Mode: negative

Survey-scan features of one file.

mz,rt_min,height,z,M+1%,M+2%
683.511,17.39,6.9e1,-,-,-
682.519,17.39,4.9e1,-,-,-
646.533,17.41,7.5e1,-,-,-
693.549,17.43,8.9e1,-,-,-
681.515,17.46,7.9e1,-,-,-
467.327,17.47,5.3e1,-,-,-
645.538,17.49,1.4e2,-,-,-
819.534,17.49,1.1e2,-,-,-
691.540,17.51,4.0e2,1,53,-
117.924,17.53,5.5e1,-,-,-
134.894,17.54,2.1e2,-,-,-
466.366,17.54,5.9e1,-,-,-
199.855,17.55,5.5e1,-,-,-
136.893,17.55,9.7e1,1,15,-
669.494,17.59,2.0e2,1,42,-
223.805,17.59,6.6e1,-,-,-
125.902,17.60,7.4e1,-,-,-
117.927,17.60,5.5e1,-,-,-
214.837,17.61,7.8e1,-,-,-
123.904,17.61,7.5e1,-,-,-
646.532,17.61,7.1e1,-,-,-
132.871,17.62,6.2e1,-,-,-
405.270,17.63,2.0e2,1,22,-
134.867,17.64,6.1e1,-,-,-
529.425,17.64,5.4e1,1,36,-
693.538,17.66,8.4e1,-,-,-
132.869,17.66,5.3e1,-,-,-
697.488,17.71,4.6e2,1,49,-
200.861,17.77,6.1e1,-,-,-
683.518,17.77,6.3e1,1,48,-
693.542,17.78,1.0e2,-,-,-
192.891,17.82,6.0e2,-,-,-
102.912,17.82,3.7e2,-,-,-
576.694,17.82,2.8e2,-,-,-
693.617,17.82,1.7e2,-,-,-
145.932,17.82,1.3e2,-,-,-
859.553,17.82,1.2e2,-,-,-
532.703,17.82,7.7e1,-,-,-
463.783,17.82,6.1e1,-,-,-
180.863,17.83,5.0e2,-,-,-
178.866,17.83,4.1e2,-,-,-
136.872,17.83,3.7e2,-,-,-
182.862,17.83,3.6e2,-,-,-
138.871,17.83,2.9e2,-,-,-
184.859,17.83,1.4e2,-,-,-
140.870,17.83,1.3e2,-,-,-
387.780,17.83,9.9e1,-,-,-
316.901,17.83,9.0e1,-,-,-
172.833,17.83,4.5e2,-,-,-
168.836,17.83,3.8e2,-,-,-
174.829,17.83,2.3e2,-,-,-
168.839,17.84,1.9e2,-,-,-
102.949,17.84,1.4e2,-,-,-
146.938,17.84,1.2e2,-,-,-
390.906,17.84,9.0e1,-,-,-
135.903,17.84,6.5e1,-,-,-
115.922,17.84,5.7e1,-,-,-
170.835,17.85,2.4e2,-,-,-
125.874,17.86,2.0e2,-,-,-
128.879,17.86,8.0e1,-,-,-
161.852,17.87,5.3e1,-,-,-
201.803,17.88,2.7e2,-,-,-
193.817,17.88,1.3e2,-,-,-
158.847,17.88,1.2e2,-,-,-
304.710,17.88,8.8e1,-,-,-
302.716,17.88,6.5e1,-,-,-
134.898,17.88,4.9e1,-,-,-
141.868,17.89,9.4e1,-,-,-
176.839,17.89,8.7e1,-,-,-
127.872,17.90,1.3e2,-,-,-
126.883,17.90,1.1e2,-,-,-
287.803,17.90,6.5e1,-,-,-
207.833,17.91,5.7e1,-,-,-
253.837,17.92,6.9e1,-,-,-
459.752,17.93,4.9e1,-,-,-
297.827,17.94,6.4e1,-,-,-
297.830,17.95,7.7e1,-,-,-
469.784,17.95,6.7e1,-,-,-
136.909,17.97,7.6e1,-,-,-
102.949,17.98,1.5e2,-,-,-
262.861,17.98,1.2e2,-,-,-
217.863,17.98,9.7e1,-,-,-
541.716,17.98,6.7e1,-,-,-
146.938,17.99,1.3e2,-,-,-
307.858,17.99,1.1e2,1,18,-
218.869,17.99,7.9e1,-,-,-
615.700,17.99,6.3e1,-,-,-
174.878,17.99,5.3e1,-,-,-
352.856,17.99,7.3e1,-,-,-
453.785,17.99,7.1e1,-,-,-
469.778,17.99,6.5e1,-,-,-
716.634,17.99,5.5e1,-,-,-
190.930,18.00,1.6e2,-,-,-
570.716,18.00,8.7e1,-,-,-
424.785,18.02,5.5e1,-,-,-
263.868,18.03,1.2e2,-,-,-
525.713,18.03,5.4e1,-,-,-
173.872,18.07,8.3e1,-,-,-
174.881,18.08,4.9e1,-,-,-
307.856,18.16,7.8e1,-,-,-
